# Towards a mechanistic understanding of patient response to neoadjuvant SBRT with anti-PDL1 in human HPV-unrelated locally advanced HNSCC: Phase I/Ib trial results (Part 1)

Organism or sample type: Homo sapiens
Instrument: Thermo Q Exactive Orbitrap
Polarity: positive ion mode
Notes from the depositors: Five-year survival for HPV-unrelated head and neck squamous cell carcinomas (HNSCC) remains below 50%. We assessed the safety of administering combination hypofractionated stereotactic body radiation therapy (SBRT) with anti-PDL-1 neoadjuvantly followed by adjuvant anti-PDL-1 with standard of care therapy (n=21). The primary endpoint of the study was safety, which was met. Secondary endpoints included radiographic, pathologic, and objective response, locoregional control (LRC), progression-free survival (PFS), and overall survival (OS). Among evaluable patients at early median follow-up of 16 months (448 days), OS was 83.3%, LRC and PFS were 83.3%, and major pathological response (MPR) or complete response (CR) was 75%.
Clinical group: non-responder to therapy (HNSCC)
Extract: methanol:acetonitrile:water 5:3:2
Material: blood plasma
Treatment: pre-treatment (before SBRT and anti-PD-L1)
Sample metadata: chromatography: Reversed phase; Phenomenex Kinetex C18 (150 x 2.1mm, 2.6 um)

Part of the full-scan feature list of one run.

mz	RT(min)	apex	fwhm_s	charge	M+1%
78.000	0.05	2.9e4	3	-	-
87.005	0.05	2.3e4	2	-	-
85.085	0.05	2.0e4	3	-	-
193.122	0.06	2.2e4	4	-	-
331.284	0.07	2.6e4	13	-	-
200.092	0.07	2.1e4	10	-	-
127.967	0.07	1.9e4	2	-	-
539.145	0.08	2.3e4	3	-	-
357.066	0.08	2.3e4	3	-	-
211.133	0.08	2.0e4	4	-	-
208.118	0.08	2.0e4	3	-	-
241.179	0.08	1.9e4	2	-	-
595.135	0.09	2.5e4	2	-	-
482.153	0.09	3.0e4	3	-	-
179.107	0.09	2.6e4	8	-	-
118.032	0.09	2.0e4	4	-	-
188.092	0.10	2.3e4	6	-	-
134.060	0.12	2.0e4	3	-	-
164.067	0.13	2.4e4	6	-	-
90.977	0.14	2.7e4	8	-	-
185.081	0.14	2.4e4	8	-	-
156.984	0.14	2.4e4	17	-	-
130.077	0.14	2.3e4	7	-	-
129.074	0.14	2.2e4	8	-	-
150.055	0.14	2.5e4	6	-	-
112.067	0.14	2.2e4	9	-	-
158.986	0.14	2.1e4	5	-	-
141.102	0.15	2.8e4	8	-	-
186.112	0.15	2.6e4	6	-	-
81.034	0.15	2.5e4	3	-	-
159.006	0.15	2.2e4	7	-	-
152.082	0.15	2.1e4	7	-	-
221.117	0.16	2.3e4	2	-	-
337.074	0.17	2.3e4	4	-	-
87.100	0.18	2.5e4	3	-	-
129.055	0.18	1.4e5	7	-	-
213.983	0.18	2.9e4	10	-	-
88.113	0.18	2.8e4	8	-	-
148.097	0.18	2.6e4	10	-	-
658.224	0.18	2.6e4	7	-	-
